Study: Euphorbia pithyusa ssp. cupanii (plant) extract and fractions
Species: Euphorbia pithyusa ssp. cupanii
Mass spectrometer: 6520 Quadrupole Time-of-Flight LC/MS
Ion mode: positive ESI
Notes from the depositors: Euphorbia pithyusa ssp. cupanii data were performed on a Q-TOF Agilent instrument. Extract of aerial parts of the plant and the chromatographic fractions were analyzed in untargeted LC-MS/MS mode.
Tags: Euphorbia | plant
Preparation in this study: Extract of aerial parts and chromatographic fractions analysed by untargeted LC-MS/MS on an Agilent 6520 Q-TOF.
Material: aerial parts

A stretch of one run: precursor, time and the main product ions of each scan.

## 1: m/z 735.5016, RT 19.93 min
69.079 28
79.024 16
201.162 19
211.068 16
239.141 17
263.139 23
293.149 14
309.138 14
311.160 14
317.218 15
333.213 25
335.159 12
351.191 12
375.181 14
391.219 14
391.253 14
419.288 16
423.249 18
435.242 22
447.245 100
447.281 17
465.246 14
501.294 32
559.297 31
559.364 12
577.376 19
583.364 16
647.417 14

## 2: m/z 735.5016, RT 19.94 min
67.062 15
79.025 21
97.111 15
153.061 22
181.094 25
217.153 17
221.123 13
263.136 50
263.150 15
267.128 15
276.146 18
291.166 13
317.219 17
331.159 13
333.215 18
373.249 21
375.263 28
391.252 22
445.262 14
447.245 100
447.279 18
487.276 16
501.285 18
504.391 15
559.364 17
559.377 16
577.383 24
613.375 22

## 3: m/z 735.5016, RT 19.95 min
139.051 18
151.056 14
153.070 22
162.121 12
181.102 20
191.124 14
195.118 27
207.118 19
211.078 22
215.163 13
254.133 19
263.147 26
293.156 13
317.231 19
335.171 28
335.246 15
353.220 14
389.256 15
423.262 15
447.264 100
447.282 30
447.307 12
487.297 31
501.314 12
559.316 28
559.388 14
569.333 12
577.406 32

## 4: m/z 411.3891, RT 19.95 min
57.044 16
69.081 12
81.083 80
91.067 33
93.084 22
95.101 100
95.108 26
95.118 17
107.099 49
107.111 14
109.115 91
109.122 48
119.099 39
121.115 62
135.132 18
137.148 17
147.132 46
159.134 46
163.164 30
175.166 72
175.192 14
177.181 53
177.190 29
189.180 28
198.886 12
203.201 25
257.251 13
393.377 12

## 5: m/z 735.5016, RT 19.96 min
79.028 9
81.083 8
95.098 8
138.045 13
162.119 20
207.118 28
207.128 11
223.151 13
247.147 9
267.144 12
308.185 9
333.228 9
335.173 19
335.244 9
390.262 10
419.302 12
446.299 10
447.263 100
447.285 20
447.304 12
463.296 8
487.297 12
501.315 14
517.308 8
517.376 9
559.313 27
571.358 8
577.404 24

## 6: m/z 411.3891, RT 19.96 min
69.082 25
71.098 44
81.083 45
81.090 26
91.069 30
93.083 51
95.099 100
95.108 19
105.083 42
107.099 27
109.114 39
119.099 24
121.118 37
123.132 31
131.102 18
133.115 86
135.134 28
147.135 47
161.148 65
175.166 68
188.175 22
189.182 55
189.191 21
191.198 27
191.207 20
203.198 24
215.200 66
243.235 19

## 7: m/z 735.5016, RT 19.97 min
138.040 7
139.047 12
162.111 11
207.111 10
209.127 13
249.119 11
267.131 8
294.152 14
331.197 7
335.156 8
335.230 10
435.248 16
447.247 100
447.286 14
448.234 7
448.248 6
462.304 8
463.277 7
487.275 18
501.292 9
547.297 9
559.297 14
559.367 10
559.384 6
563.361 8
577.384 8
587.333 12
647.405 12

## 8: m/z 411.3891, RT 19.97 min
55.063 27
69.079 29
79.064 48
79.071 13
93.080 30
95.095 94
109.111 96
111.091 55
111.110 14
119.096 100
121.112 69
123.125 32
133.111 65
135.129 30
137.143 42
137.154 21
145.112 34
147.126 48
149.145 31
161.143 35
163.159 34
163.169 13
175.159 32
189.139 14
189.174 21
191.188 21
217.211 13
232.176 13

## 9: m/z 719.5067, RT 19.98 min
97.073 40
153.062 48
207.114 63
211.070 62
223.139 41
237.093 90
237.103 58
307.163 37
323.163 37
351.225 92
372.283 48
379.181 34
405.238 62
405.254 56
419.223 52
423.251 100
433.308 65
447.241 55
447.288 66
463.279 35
465.214 36
501.293 70
543.302 76
589.339 58
655.416 40
685.477 64
685.493 48
687.462 60

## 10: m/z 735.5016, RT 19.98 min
69.081 12
83.097 13
139.052 21
153.069 16
207.118 43
211.076 17
223.152 30
293.122 13
311.169 18
331.214 14
335.168 24
387.239 12
407.267 14
445.283 12
447.263 100
447.278 35
447.301 10
473.312 11
487.296 24
501.311 14
557.374 14
559.321 12
559.349 11
559.383 11
577.403 14
613.407 18
647.410 22
689.460 12

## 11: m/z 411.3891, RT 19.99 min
55.064 26
57.044 31
69.083 22
71.063 16
81.082 56
81.089 19
93.082 19
95.099 100
95.110 19
107.099 17
109.114 68
109.126 20
111.098 29
119.099 25
121.116 66
135.133 27
143.104 18
147.133 68
161.150 43
163.163 16
175.163 68
185.151 52
187.165 15
191.198 41
203.197 55
203.207 19
245.247 27
245.258 13

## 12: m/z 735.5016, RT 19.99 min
57.042 17
79.024 16
139.047 13
151.046 15
211.067 15
263.140 14
281.147 27
303.172 12
317.217 21
335.156 16
335.226 21
337.244 17
345.179 17
349.167 17
377.209 15
391.253 17
447.243 100
447.285 18
487.271 23
501.287 41
541.286 13
559.294 39
559.360 14
559.375 13
577.378 18
597.376 12
613.380 19
647.381 16

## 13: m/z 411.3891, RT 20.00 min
65.046 49
79.061 15
81.079 63
83.094 17
93.079 15
95.094 100
95.102 35
107.095 47
107.103 20
109.110 74
109.130 13
119.092 21
131.094 41
131.106 19
135.126 59
137.143 24
147.124 34
149.142 27
159.127 13
161.142 18
161.151 11
163.156 31
173.141 20
175.158 34
175.174 13
177.174 15
189.173 20
351.324 17

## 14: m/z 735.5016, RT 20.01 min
69.082 18
79.029 31
91.068 22
121.116 21
125.035 20
138.043 21
139.051 34
207.118 61
209.134 36
223.154 18
253.128 30
263.148 29
375.204 31
389.260 20
391.270 51
445.316 17
447.263 100
447.286 27
457.286 23
459.292 25
487.293 66
487.308 32
505.329 22
559.319 56
559.340 25
571.355 42
577.401 53
613.406 18

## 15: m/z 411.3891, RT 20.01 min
55.065 21
77.048 19
81.080 47
83.097 33
83.108 12
90.109 13
107.099 100
107.108 17
109.114 21
109.125 13
119.102 38
133.117 58
133.125 17
135.133 20
143.098 14
149.150 45
159.099 21
161.149 14
163.166 29
163.183 14
175.164 12
187.167 40
189.185 15
191.198 25
191.213 10
203.196 23
203.207 21
215.199 11

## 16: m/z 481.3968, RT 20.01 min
69.082 29
79.065 18
81.082 33
95.098 28
105.084 24
107.099 37
109.116 100
109.136 14
119.061 20
121.116 30
133.116 22
133.124 12
135.094 20
135.133 30
145.116 14
147.130 23
149.149 14
161.149 25
169.120 38
173.148 18
187.164 35
189.183 27
189.196 17
227.197 32
229.212 13
251.199 13
351.238 26
403.363 23

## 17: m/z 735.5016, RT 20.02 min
109.116 13
172.119 13
207.116 17
223.114 11
223.150 12
247.155 13
263.147 25
263.162 12
281.195 12
295.174 13
319.252 22
333.229 13
335.241 16
367.238 13
390.260 12
447.262 100
447.280 19
447.304 11
463.298 13
487.295 17
501.311 15
529.342 15
559.322 21
559.392 15
561.367 24
575.389 17
577.406 35
613.395 15

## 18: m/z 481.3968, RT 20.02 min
67.065 22
69.082 100
81.082 40
83.098 42
97.114 30
109.116 41
109.122 22
121.117 18
133.116 29
147.099 27
147.131 28
157.117 29
159.136 50
171.133 26
172.101 40
173.146 25
175.168 40
201.182 25
203.199 23
209.153 42
209.166 20
215.200 27
217.212 52
269.216 20
278.222 26
285.244 34
333.288 21
339.290 43

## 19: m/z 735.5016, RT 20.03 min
79.024 38
129.064 14
170.108 14
185.142 16
207.110 61
207.124 16
223.140 18
263.135 29
323.159 17
333.214 26
363.186 17
375.187 16
391.256 18
405.235 17
433.266 14
447.245 100
447.270 18
463.273 14
487.273 25
501.293 18
514.302 20
541.278 25
557.354 16
563.369 24
577.378 26
605.337 14
613.383 15
647.380 16

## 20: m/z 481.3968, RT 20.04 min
55.062 29
67.062 88
69.079 100
72.098 28
81.078 22
91.064 29
95.096 36
107.095 29
109.110 28
119.094 19
121.111 52
123.092 30
131.097 30
133.110 53
135.126 23
137.145 19
147.127 24
149.142 41
157.113 32
159.129 38
161.145 23
173.142 30
175.156 23
184.135 18
185.111 18
199.123 28
217.206 24
255.188 29

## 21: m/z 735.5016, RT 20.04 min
81.081 17
138.044 21
162.121 19
207.118 31
211.075 30
223.150 16
247.151 49
263.147 28
319.170 17
375.275 27
381.252 14
389.251 25
391.269 15
423.266 17
441.286 18
447.264 100
447.282 35
463.290 16
487.292 63
501.312 26
559.316 30
559.330 25
559.393 22
563.390 15
575.391 19
598.445 19
613.402 37
647.404 17

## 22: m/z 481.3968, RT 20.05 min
55.065 38
69.083 12
81.082 32
81.093 13
82.039 24
95.100 100
97.115 34
97.123 16
109.116 38
119.099 55
119.110 16
121.116 57
123.131 70
133.081 13
133.118 13
135.130 14
145.117 17
147.133 18
173.149 87
173.158 23
185.150 10
189.182 22
189.192 13
205.178 25
234.152 13
264.206 19
281.252 24
303.214 14

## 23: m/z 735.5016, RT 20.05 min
135.056 22
207.120 60
253.126 24
255.135 23
275.184 29
319.251 30
365.258 22
373.257 36
375.199 21
391.272 29
407.265 23
423.258 32
433.279 27
435.263 48
447.263 100
460.306 21
461.280 25
463.292 41
471.303 31
487.296 80
501.311 46
517.381 30
559.319 45
559.394 25
567.395 23
575.390 39
577.406 21
607.416 23

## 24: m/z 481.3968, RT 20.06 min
57.083 20
69.081 44
69.087 21
79.067 29
81.082 23
91.068 32
95.098 27
105.082 25
107.063 20
107.099 31
109.116 100
121.115 31
133.116 22
135.132 59
145.119 31
149.110 29
149.149 34
159.134 25
173.150 67
173.161 20
182.127 19
195.136 17
201.181 21
203.160 18
203.195 16
229.214 31
251.202 27
267.230 23

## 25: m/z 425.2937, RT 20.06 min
109.114 100
109.141 11
179.900 8
258.858 8
312.815 8
325.164 4
346.865 22
346.881 10
425.288 25

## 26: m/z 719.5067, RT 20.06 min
133.042 36
187.165 86
187.177 38
207.123 46
208.123 31
221.140 40
253.123 47
267.137 36
277.165 50
323.204 39
347.173 52
363.235 30
391.271 63
423.264 43
435.264 40
443.310 34
463.289 82
473.317 32
491.283 37
503.290 51
503.364 32
543.319 100
543.350 33
559.388 37
559.402 31
573.400 49
585.402 58
655.507 30

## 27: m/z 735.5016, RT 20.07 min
139.054 23
162.118 18
207.118 63
209.132 24
247.150 27
261.132 23
263.148 36
317.234 21
319.172 19
333.227 35
335.169 54
350.188 25
377.225 19
391.274 29
405.250 20
406.247 18
423.260 18
447.264 100
463.296 28
487.295 62
501.309 69
501.325 24
517.372 21
558.377 19
571.354 24
573.408 28
575.386 30
613.403 44

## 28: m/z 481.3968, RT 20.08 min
67.065 41
69.082 27
81.082 24
82.086 26
95.098 82
107.100 65
109.115 100
119.065 23
119.100 37
121.113 27
123.130 23
135.095 28
135.132 60
135.142 22
145.117 60
161.150 61
163.160 28
171.135 79
173.151 41
175.164 28
187.166 86
189.145 33
195.134 27
197.152 56
197.165 23
199.170 40
203.165 35
345.283 26

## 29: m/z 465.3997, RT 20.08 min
67.066 28
69.081 40
93.083 36
93.093 19
105.087 22
107.100 100
107.111 13
107.121 21
109.116 79
119.100 85
121.116 59
129.087 29
131.103 14
145.117 83
145.127 34
147.134 24
160.143 43
160.154 23
161.150 23
169.117 29
185.154 29
186.162 54
197.151 31
211.166 16
225.182 21
227.198 85
237.185 55
239.197 33

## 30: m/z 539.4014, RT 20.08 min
69.083 52
69.100 7
93.082 58
93.101 12
109.116 32
109.130 8
109.140 6
133.118 97
133.131 33
133.148 10
133.158 6
135.097 48
135.110 14
135.119 10
173.115 100
173.142 15
173.153 11
173.184 7
173.194 4
237.182 72
237.212 15
237.229 7
237.260 4
243.165 49
243.196 13
267.201 47
267.232 6
527.492 3

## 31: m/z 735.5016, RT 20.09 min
71.059 39
162.114 40
163.119 36
181.094 39
214.145 27
223.141 31
235.141 42
263.136 68
279.129 45
331.200 37
333.214 48
335.234 30
375.268 28
389.239 41
407.252 100
435.277 31
447.246 100
447.264 30
463.276 26
485.300 47
487.280 78
501.291 72
515.302 27
541.282 38
555.373 46
573.389 39
575.365 60
613.380 44

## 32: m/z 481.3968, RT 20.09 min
57.080 33
69.079 50
79.063 65
81.078 78
81.088 31
95.095 75
105.081 88
107.096 100
109.074 30
109.111 57
109.121 24
111.109 28
119.095 29
121.074 29
121.112 91
123.126 34
123.133 19
135.126 42
145.112 50
147.128 33
157.110 34
173.142 41
205.170 19
227.191 24
233.144 28
266.214 21
381.292 24
404.352 26

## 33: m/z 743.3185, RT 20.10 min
81.079 34
105.044 100
105.051 17
105.063 17
107.096 12
121.074 13
139.083 11
143.095 15
149.109 10
157.112 21
167.097 11
173.106 32
175.125 8
181.112 30
193.111 20
193.125 10
195.126 9
209.110 14
223.159 25
232.138 16
235.159 12
247.161 19
257.168 10
265.172 10
277.173 21
295.181 17
439.200 10
561.230 16

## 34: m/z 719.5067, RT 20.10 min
107.095 72
138.037 19
184.115 81
184.128 36
293.147 74
323.156 23
331.199 57
333.216 23
387.229 39
407.249 20
423.247 37
459.257 61
461.306 54
461.322 30
487.280 100
487.299 39
491.301 30
499.281 33
519.309 27
530.322 47
557.360 34
557.380 27
561.388 28
563.363 27
575.355 22
589.351 38
669.482 35
673.431 27

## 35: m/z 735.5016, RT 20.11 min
93.081 40
139.054 87
153.069 40
207.120 54
209.132 52
239.110 45
277.164 38
279.141 39
291.194 38
295.176 49
333.229 60
335.170 47
335.243 100
350.231 45
351.236 56
391.273 90
407.268 87
423.261 42
433.284 38
447.267 82
487.292 67
501.310 52
559.311 71
559.321 43
571.355 51
575.389 44
605.398 44
613.404 43

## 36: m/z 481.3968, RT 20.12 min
55.065 70
57.080 14
71.097 21
79.066 34
81.080 33
93.082 27
95.099 100
107.099 44
109.115 55
110.120 24
121.117 15
135.132 27
145.115 66
147.133 45
147.147 15
159.133 55
173.113 14
175.166 53
177.148 42
177.159 24
183.135 24
187.166 29
189.145 15
213.184 15
217.211 15
335.297 14
375.329 23
421.374 17

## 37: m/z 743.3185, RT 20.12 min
77.050 10
95.063 7
105.047 100
105.068 10
105.074 6
117.085 9
135.097 8
147.096 12
169.118 6
173.112 6
175.131 6
177.109 6
197.114 9
197.153 17
199.129 13
207.135 19
211.168 9
235.170 10
237.184 11
247.174 7
249.181 12
252.154 7
265.183 14
277.183 12
295.192 10
369.208 12
439.223 6
499.240 13

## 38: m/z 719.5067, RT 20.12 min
119.103 51
139.057 27
221.133 52
221.143 25
224.155 61
224.170 33
247.152 100
335.189 38
367.192 27
389.217 25
405.255 26
409.208 40
409.222 24
446.330 55
447.294 33
463.301 29
485.315 44
487.294 60
503.342 26
531.312 83
533.389 33
557.369 56
557.382 57
573.373 50
616.103 24
616.563 23
631.422 26
673.489 30

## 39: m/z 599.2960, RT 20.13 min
51.032 9
69.082 9
75.021 4
77.051 22
82.957 4
105.047 100
105.066 14
119.099 8
131.102 5
143.108 10
169.121 8
171.095 5
173.115 54
173.140 6
175.127 7
183.099 12
207.136 15
207.149 6
209.151 5
221.152 4
226.119 6
232.142 16
235.168 4
239.164 6
247.168 10
252.173 7
265.180 10
341.211 5

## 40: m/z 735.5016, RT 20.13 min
139.046 85
162.111 53
179.077 51
207.110 91
247.142 47
263.138 87
279.133 49
303.168 42
333.217 54
373.284 40
377.241 43
388.195 37
391.255 49
405.269 37
407.248 39
423.241 60
423.250 60
447.245 100
459.240 38
461.260 45
487.276 95
501.293 42
541.286 39
557.354 70
559.297 96
571.337 76
573.343 47
573.384 42

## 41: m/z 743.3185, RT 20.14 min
77.047 22
81.077 14
105.043 100
131.095 20
135.089 17
137.069 15
156.989 12
169.113 33
173.105 79
173.129 12
187.120 16
195.129 15
197.144 53
221.146 15
223.159 18
237.136 22
239.154 23
249.176 20
259.160 16
265.170 56
277.169 21
283.180 11
295.181 19
369.193 19
439.193 22
439.208 14
457.213 21
499.216 18

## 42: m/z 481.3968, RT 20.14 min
55.062 51
57.078 19
81.080 30
91.063 25
105.081 36
107.096 28
109.111 70
109.119 40
111.090 35
119.095 31
121.110 100
121.121 20
123.128 20
137.108 26
138.072 32
143.096 34
145.110 59
159.128 26
173.141 19
175.152 34
181.111 31
187.158 35
197.142 19
225.141 28
227.189 22
243.224 40
249.195 20
283.254 34

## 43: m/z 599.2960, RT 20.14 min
51.031 7
77.048 29
81.080 14
83.057 7
91.063 13
105.043 100
141.080 7
147.089 8
155.096 12
159.093 7
165.082 7
173.106 35
185.106 10
193.111 10
195.129 12
196.136 10
197.106 15
197.144 19
207.127 6
217.113 9
218.116 15
223.159 9
231.129 6
239.153 16
247.160 19
265.171 21
277.170 13
295.180 7

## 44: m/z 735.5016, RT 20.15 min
57.044 31
138.045 31
195.118 24
202.114 36
213.171 31
247.151 27
263.148 70
335.239 41
336.182 25
337.226 26
375.204 28
377.219 34
387.244 24
407.263 45
447.261 100
447.281 25
461.281 47
487.297 85
487.316 24
517.341 28
547.324 26
559.317 34
559.391 26
563.384 33
571.354 76
577.404 25
613.394 45
647.412 35

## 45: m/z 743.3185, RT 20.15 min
67.066 7
81.082 10
95.063 9
105.047 100
105.075 7
122.044 7
137.113 10
139.092 11
143.100 20
173.112 15
173.126 7
174.119 6
175.132 8
197.151 17
203.124 8
211.168 10
223.165 9
235.169 10
237.186 9
239.164 35
239.178 7
247.168 12
253.180 12
259.157 8
262.154 6
265.179 9
277.183 22
439.217 6

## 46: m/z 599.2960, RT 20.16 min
51.033 9
69.081 9
77.051 27
77.057 8
81.083 6
91.069 8
105.047 100
105.056 19
105.075 6
129.087 15
141.086 7
143.102 11
145.080 8
145.118 6
157.118 11
157.128 7
173.115 43
183.137 7
195.110 6
197.115 7
206.127 9
218.131 9
220.146 6
237.185 6
244.142 6
247.171 11
249.186 12
253.145 7

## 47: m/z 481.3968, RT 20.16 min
69.081 54
71.060 48
77.053 29
79.066 53
81.083 100
81.091 28
83.100 58
83.108 29
93.083 43
95.100 63
95.106 39
107.101 42
121.116 38
133.116 74
133.126 34
135.131 42
145.119 52
147.135 70
171.133 44
173.149 85
184.144 36
193.142 52
199.169 84
199.180 48
201.146 29
205.181 31
241.214 34
317.260 37

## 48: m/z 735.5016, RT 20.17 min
66.016 59
107.096 29
109.111 34
133.110 34
139.044 48
153.064 33
153.098 34
209.126 35
291.167 35
335.158 100
335.230 54
362.177 54
365.189 54
378.244 32
391.257 33
407.251 48
421.264 44
423.243 39
435.272 33
446.269 36
447.238 99
461.265 38
487.273 96
487.288 33
505.286 29
557.352 48
573.343 49
573.387 32

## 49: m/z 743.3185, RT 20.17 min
69.040 14
105.042 100
105.075 9
110.112 12
131.094 8
145.112 8
173.104 29
175.122 17
183.126 25
187.121 13
197.141 20
207.125 17
220.137 9
221.142 9
239.153 16
247.158 9
249.176 27
269.163 8
277.170 20
277.182 10
281.159 8
289.168 13
295.177 18
317.160 9
417.215 9
439.194 16
561.226 13
621.253 11

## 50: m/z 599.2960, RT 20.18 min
51.030 13
67.062 9
69.044 7
77.047 9
95.057 9
95.094 11
105.042 100
105.063 6
115.062 8
141.080 9
143.095 15
159.090 7
169.108 8
173.104 23
179.094 7
192.108 6
195.126 6
207.127 10
219.129 6
221.146 6
223.156 7
235.158 7
239.149 9
244.136 7
249.137 9
249.174 12
273.120 7
277.168 28

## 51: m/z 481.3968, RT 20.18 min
55.061 21
55.068 12
71.095 42
105.079 19
107.093 43
107.104 18
109.075 41
109.110 100
119.095 60
119.103 15
119.111 14
121.108 39
135.124 12
147.123 55
147.136 23
173.141 12
173.147 10
175.156 43
175.183 10
187.158 19
189.135 12
203.187 11
211.160 20
215.188 19
215.198 12
251.186 35
251.200 16
414.377 11
